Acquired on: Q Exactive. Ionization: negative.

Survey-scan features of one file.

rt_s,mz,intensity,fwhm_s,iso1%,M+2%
582,143.108,2.3e5,87,-,-
582,238.979,1.8e5,6,-,-
582,365.054,1.1e5,9,-,-
582,275.042,9.4e4,4,-,-
582,402.049,9.2e4,4,-,-
582,406.081,7.8e4,4,-,-
584,147.043,4.8e5,9,-,-
584,329.113,3.5e5,9,-,-
584,197.007,2.5e5,24,-,-
584,311.063,2.2e5,13,-,-
584,130.015,1.6e5,22,-,-
584,175.075,1.5e5,12,-,-
584,245.063,1.3e5,12,-,-
584,229.036,1.0e5,4,-,-
584,344.049,5.5e4,13,-,-
585,372.039,1.8e5,18,-,-
585,358.092,4.1e5,14,-,-
585,717.193,2.4e5,12,-,-
585,550.118,1.9e5,18,-,-
585,102.020,1.7e5,7,-,-
585,91.022,1.4e5,30,-,-
585,409.100,1.1e5,12,-,-
585,315.082,1.1e5,6,-,-
585,507.080,1.1e5,25,-,-
585,225.065,9.4e4,4,-,-
585,687.162,8.9e4,13,-,-
585,324.067,7.2e4,10,-,-
585,240.052,6.7e4,4,-,-
585,393.039,6.3e4,13,-,-
587,732.141,3.6e5,12,-,-
587,344.061,3.4e5,11,-,-
587,168.028,3.1e5,12,-,-
587,337.042,2.4e5,21,-,-
587,122.985,2.3e5,16,-,-
587,353.038,8.5e4,4,-,-
587,95.014,8.3e4,6,-,-
587,391.000,7.0e4,18,-,-
587,438.071,6.8e4,13,-,-
587,505.066,6.1e4,4,-,-
587,344.980,5.8e4,4,-,-
587,371.042,5.1e4,13,-,-
588,339.058,5.0e5,17,12,-
588,323.063,4.9e5,28,-,-
588,318.052,3.1e5,16,-,-
588,489.070,1.5e5,28,-,-
588,279.053,7.8e4,4,-,-
588,332.063,7.6e4,19,-,-
588,369.057,4.7e5,21,-,-
588,146.053,3.1e5,6,-,-
588,242.080,1.9e5,6,-,-
588,265.057,1.6e5,17,-,-
588,357.028,1.4e5,13,-,-
588,568.131,1.2e5,15,-,-
588,355.053,1.1e5,15,-,-
588,382.063,1.1e5,7,-,-
588,373.058,7.0e4,3,-,-
588,226.997,6.7e4,4,-,-
588,317.033,6.3e4,4,-,-
588,320.063,6.1e4,15,-,-
588,406.068,6.0e4,4,-,-
588,295.068,5.6e4,4,-,-
588,409.064,5.6e4,4,-,-
588,334.047,5.6e4,4,-,-
588,304.068,5.3e4,4,10,-
588,437.073,5.1e4,4,-,-
590,168.044,4.7e5,16,-,-
590,152.012,1.5e5,16,-,-
590,100.041,1.2e5,22,-,-
590,130.088,1.1e5,34,-,-
590,96.009,1.1e5,61,-,-
590,278.003,9.0e4,12,-,-
590,343.092,8.5e4,10,-,-
590,293.052,7.9e4,4,-,-
590,367.029,6.8e4,28,-,-
590,225.065,6.8e4,4,-,-
590,228.065,6.5e4,7,-,-
590,159.066,6.4e4,6,-,-
590,359.094,6.4e4,16,-,-
590,249.062,4.9e4,4,-,-
590,258.063,4.6e4,4,-,-
590,294.180,4.4e4,6,-,-
590,292.068,4.3e4,4,-,-
590,289.038,4.3e4,7,-,-
590,366.069,4.2e4,29,-,-
590,374.087,4.1e4,18,-,-
591,551.121,5.2e4,12,-,-
591,83.014,4.1e5,16,-,-
591,129.031,2.0e5,84,-,-
591,566.115,9.2e4,7,12,-
591,327.034,8.8e4,11,-,-
591,118.023,6.1e4,7,-,-
591,235.046,5.6e4,9,-,-
591,388.070,5.6e4,4,-,-
591,373.027,5.4e4,5,-,-
591,454.102,5.2e4,21,-,-
591,303.017,5.0e4,4,-,-
591,309.047,4.8e4,4,-,-
591,453.104,4.5e4,4,-,-
591,425.086,4.5e4,27,-,-
593,119.035,3.5e5,58,-,-
593,130.051,2.8e5,16,-,-
593,111.020,1.2e5,16,-,-
593,88.041,1.2e5,13,-,-
593,334.126,8.6e4,12,-,-
593,394.081,5.1e4,4,-,-
593,228.997,4.0e4,3,-,-
594,116.983,3.7e5,40,-,-
594,78.959,3.6e5,16,-,-
594,261.073,3.2e5,15,-,-
594,350.074,2.7e5,11,32,-
594,74.025,2.6e5,79,-,-
594,98.967,2.5e5,67,-,-
594,278.999,2.3e5,25,-,-
594,302.052,1.5e5,12,-,-
594,146.018,1.3e5,55,-,-
594,157.051,1.3e5,33,-,-
594,261.062,1.2e5,21,-,-
594,112.012,1.2e5,12,-,-
594,229.036,1.1e5,11,-,-
594,157.087,1.1e5,19,-,-
594,237.125,1.0e5,6,-,-
594,300.050,9.7e4,11,-,-
594,123.902,9.6e4,42,-,-
594,367.077,8.6e4,24,-,-
594,233.155,8.4e4,9,-,-
594,322.079,6.9e4,6,-,-
594,174.993,6.4e4,7,-,-
594,453.089,5.2e4,4,-,-
594,385.038,4.9e4,15,-,-
594,567.035,4.9e4,7,-,-
594,292.068,4.8e4,4,-,-
594,308.063,4.4e4,6,-,-
594,242.177,4.4e4,3,-,-
594,533.116,4.3e4,19,-,-
594,488.073,4.2e4,21,-,-
594,269.249,4.2e4,4,-,-
594,362.072,3.9e4,4,-,-
595,165.020,3.1e5,519,-,-
595,706.141,2.0e5,9,-,-
595,118.999,1.5e5,30,-,-
595,116.035,1.4e5,81,-,-
595,171.140,1.2e5,75,-,-
595,84.009,1.2e5,10,-,-
595,265.020,1.2e5,17,-,-
595,138.020,1.1e5,12,-,-
595,145.051,1.1e5,36,-,-
595,227.202,1.1e5,12,-,-
595,177.041,1.0e5,75,-,-
595,129.092,9.0e4,10,-,-
595,114.056,8.2e4,18,-,-
595,154.015,8.0e4,6,-,-
595,206.031,7.7e4,19,-,-
595,348.075,7.3e4,10,-,-
595,370.061,6.9e4,21,-,-
595,407.045,6.8e4,10,-,-
595,889.208,6.7e4,6,-,-
595,250.145,5.4e4,4,-,-
595,394.977,4.4e4,9,-,-
595,264.161,4.1e4,4,-,-
597,174.013,1.3e5,64,-,-
597,115.077,1.1e5,81,-,-
597,135.945,1.0e5,75,-,-
597,354.074,1.0e5,11,-,-
597,143.035,8.5e4,13,-,-
597,100.986,7.7e4,13,-,-
597,158.083,7.2e4,21,-,-
597,500.073,5.9e4,6,-,-
597,156.031,5.5e4,7,-,-
597,259.046,4.6e4,4,-,-
597,661.160,4.1e4,9,-,-
598,530.105,2.3e5,11,16,18
598,526.087,8.8e4,10,-,-
598,349.043,3.8e5,16,-,-
598,461.075,3.6e5,14,19,3
598,369.022,3.2e5,13,23,-
598,355.025,2.7e5,12,13,-
598,175.000,1.2e5,6,-,-
598,170.998,1.2e5,6,-,-
598,149.046,1.2e5,36,-,-
598,541.035,1.1e5,13,-,-
598,380.065,1.1e5,15,7,-
598,157.014,9.2e4,25,-,-
598,388.034,7.8e4,11,-,-
598,364.070,7.3e4,16,14,-
598,212.963,7.2e4,10,-,-
598,373.023,6.6e4,15,-,-
598,374.030,5.5e4,4,-,-
598,175.966,5.2e4,6,-,-
598,404.029,4.9e4,10,-,-
600,248.984,2.1e5,12,-,-
600,360.027,2.0e5,19,-,-
600,460.079,9.8e4,9,-,-
600,424.055,7.7e4,10,-,-
600,388.995,6.2e4,10,-,-
600,370.985,5.8e4,14,-,-
600,307.048,3.9e4,10,-,-
600,78.959,5.3e5,6,-,-
600,435.079,3.5e5,16,20,-
600,478.091,2.2e5,14,24,-
600,702.123,1.6e5,9,-,-
600,402.988,1.4e5,10,-,-
600,698.105,1.2e5,8,25,-
600,330.047,1.0e5,12,-,-
600,538.979,8.0e4,7,-,-
600,174.975,6.6e4,9,-,-
600,241.218,6.4e4,4,-,-
600,363.057,6.3e4,12,-,-
600,317.016,6.0e4,13,-,-
600,346.032,5.7e4,9,-,-
600,349.019,5.6e4,10,-,-
600,403.026,5.6e4,4,-,-
600,558.067,5.5e4,12,-,-
600,463.054,5.0e4,4,-,-
600,304.068,4.8e4,10,-,-
600,465.070,4.5e4,4,-,-
600,166.051,4.2e4,6,-,-
600,505.065,4.1e4,15,-,-
600,525.091,3.8e4,18,-,-
601,279.054,1.7e5,4,-,-
601,551.070,3.9e4,16,-,-
601,335.044,3.9e5,30,15,-
601,365.003,2.3e5,10,-,-
601,175.039,1.9e5,6,-,-
601,477.070,1.5e5,15,19,-
601,377.043,1.4e5,25,-,-
601,351.039,1.3e5,16,-,-
601,129.056,1.3e5,71,-,-
601,351.007,1.2e5,9,-,-
601,389.034,1.1e5,29,-,-
601,425.017,1.1e5,12,-,-
601,154.015,1.1e5,19,-,-
601,378.058,9.4e4,21,-,-
601,387.015,9.2e4,9,-,-
601,426.042,9.2e4,9,-,-
601,493.065,9.1e4,10,-,-
601,376.022,8.9e4,9,-,-
601,354.029,8.2e4,9,-,-
601,401.012,5.8e4,10,-,-
601,394.081,5.7e4,4,-,-
601,235.046,5.6e4,4,-,-
601,421.044,5.2e4,15,-,-
601,523.020,5.0e4,4,-,-
601,126.020,4.8e4,6,-,-
601,274.981,4.5e4,4,-,-
601,294.983,4.5e4,4,-,-
601,557.011,4.2e4,3,-,-
601,485.053,4.0e4,4,-,-
603,278.060,1.5e5,16,-,-
603,515.034,1.3e5,7,22,-
603,177.004,2.8e5,25,-,-
603,537.016,2.4e5,8,9,-
603,175.044,1.0e5,10,-,-
603,97.030,5.2e4,19,-,-
603,369.010,3.9e4,7,-,-
604,371.020,1.7e5,12,-,-
604,527.107,9.1e4,12,33,-
604,523.075,5.8e4,24,-,-
604,392.037,3.9e5,18,-,-
604,396.068,3.4e5,29,29,-
604,248.974,2.3e5,61,-,-
604,379.033,2.0e5,13,18,-
604,406.032,2.0e5,17,-,-
604,598.038,1.7e5,10,-,-
604,423.023,1.7e5,10,26,-
604,204.999,1.6e5,16,-,-
604,385.017,1.4e5,16,22,-
604,192.989,1.3e5,10,-,-
604,334.047,1.1e5,33,-,-
604,382.081,8.9e4,21,-,-
604,406.045,8.3e4,16,-,-
604,319.032,8.3e4,8,-,-
604,453.016,7.3e4,21,-,-
604,366.967,7.1e4,9,-,-
604,179.020,6.8e4,16,-,-
604,487.100,6.4e4,9,-,-
604,600.031,5.6e4,7,-,-
604,448.104,5.1e4,10,-,-
604,546.100,5.1e4,13,-,-
604,557.031,5.0e4,13,-,-
604,579.012,5.0e4,4,-,-
604,422.027,4.9e4,10,-,-
604,439.055,4.7e4,12,-,-
604,162.013,4.4e4,6,-,-
604,244.986,4.1e4,16,-,-
604,382.095,4.1e4,4,-,-
604,280.984,3.9e4,18,-,-
604,552.990,3.8e4,9,-,-
606,511.076,4.5e4,15,-,-
606,71.014,4.7e5,7,-,-
606,127.999,2.4e5,40,-,-
606,495.081,1.9e5,14,-,-
606,377.018,1.9e5,19,-,-
606,267.073,1.7e5,13,-,-
606,199.171,1.4e5,68,-,-
606,249.062,1.2e5,15,-,-
606,129.092,7.6e4,56,-,-
606,208.018,7.3e4,12,-,-
606,146.025,6.7e4,18,-,-
606,112.041,6.0e4,65,-,-
606,344.980,6.0e4,15,-,-
606,323.016,5.2e4,21,-,-
606,394.033,4.9e4,31,-,-
606,234.026,4.4e4,4,-,-
606,444.974,4.3e4,19,-,-
607,175.086,5.1e5,12,-,-
607,218.031,4.9e5,52,-,-
607,376.058,2.0e5,18,-,-
607,346.057,1.1e5,12,-,-
607,259.023,8.1e4,9,-,-
607,620.022,7.2e4,12,-,-
607,494.084,5.9e4,10,-,-
607,529.086,5.7e4,12,-,-
607,176.021,5.7e4,6,-,-
607,454.572,5.4e4,9,-,-
607,290.968,4.8e4,7,-,-
607,185.119,4.7e4,10,-,-
607,141.020,4.6e4,6,-,-
607,321.028,4.2e4,18,-,-
609,112.999,8.1e4,72,-,-
609,295.068,4.4e4,7,-,-
610,175.002,7.8e4,10,-,-
610,447.992,4.7e4,16,-,-
610,274.057,4.4e4,7,-,-
610,146.043,4.0e4,6,-,-
610,341.027,4.0e4,21,-,-
610,201.017,3.8e4,12,-,-
612,323.030,1.3e5,12,-,-
612,185.112,1.0e5,71,-,-
612,135.045,7.6e4,13,-,-
612,324.026,6.3e4,11,-,-
612,395.054,5.4e4,13,-,-
612,137.941,4.2e4,9,-,-
613,339.058,5.1e5,18,18,-
613,331.049,5.1e5,12,-,-
613,112.012,1.5e5,30,-,-
613,191.028,1.4e5,13,-,-
613,171.103,1.0e5,72,-,-
613,146.982,1.0e5,13,-,-
613,283.265,9.7e4,100,24,-
613,190.950,9.6e4,27,-,-
613,134.047,8.1e4,18,-,-
613,314.042,8.1e4,12,-,-
613,144.031,7.2e4,53,-,-
613,103.040,7.0e4,10,-,-
613,128.980,6.8e4,15,-,-
613,208.986,6.6e4,24,-,-
613,94.030,6.0e4,35,-,-
613,624.041,5.3e4,15,-,-
613,333.028,5.3e4,12,-,-
613,82.030,5.0e4,10,-,-
613,296.044,4.8e4,12,-,-
613,166.023,4.7e4,6,-,-
613,426.046,4.1e4,15,-,-
613,208.950,3.8e4,10,-,-
615,327.034,1.0e5,33,19,-
615,147.077,8.7e4,10,-,-
615,407.045,5.7e4,35,-,-
615,254.249,5.4e4,4,-,-
615,220.179,5.1e4,7,-,-
615,385.089,5.0e4,18,-,-
615,127.040,4.7e4,12,-,-
615,265.021,4.5e4,3,-,-
616,191.011,1.7e5,25,-,-
616,429.059,1.3e5,25,18,-
616,185.082,8.3e4,51,-,-
616,109.041,4.8e4,22,-,-
617,303.033,1.5e5,14,58,-
618,364.058,1.9e5,10,-,-
618,302.534,1.5e5,13,-,-
618,147.035,1.3e5,16,-,-
618,330.053,1.3e5,7,-,-
618,425.004,1.3e5,15,-,-
618,346.047,1.2e5,12,-,-
618,303.054,8.7e4,10,-,-
618,134.047,6.6e4,17,-,-
618,129.059,6.1e4,21,-,-
618,332.052,5.6e4,12,-,-
618,461.025,4.2e4,12,-,-
618,628.060,3.9e4,12,-,-
619,172.959,6.0e4,9,-,-
621,395.029,2.2e5,30,-,-
621,258.039,1.6e5,13,-,-
621,217.016,1.3e5,30,-,-
621,168.991,1.3e5,12,-,-
621,755.082,1.2e5,17,-,-
621,613.144,1.2e5,13,-,-
621,614.142,1.1e5,13,-,-
621,471.026,1.0e5,25,-,-
621,348.048,1.0e5,9,-,-
621,291.053,9.0e4,4,-,-
621,615.140,7.8e4,9,-,-
621,166.044,7.8e4,27,-,-
621,230.987,6.8e4,24,-,-
621,397.044,6.8e4,27,-,-
621,313.005,6.7e4,23,-,-
621,228.052,5.6e4,7,-,-
621,520.991,5.4e4,14,-,-
621,299.039,5.1e4,14,-,-
621,457.025,5.0e4,6,-,-
621,370.061,5.0e4,30,-,-
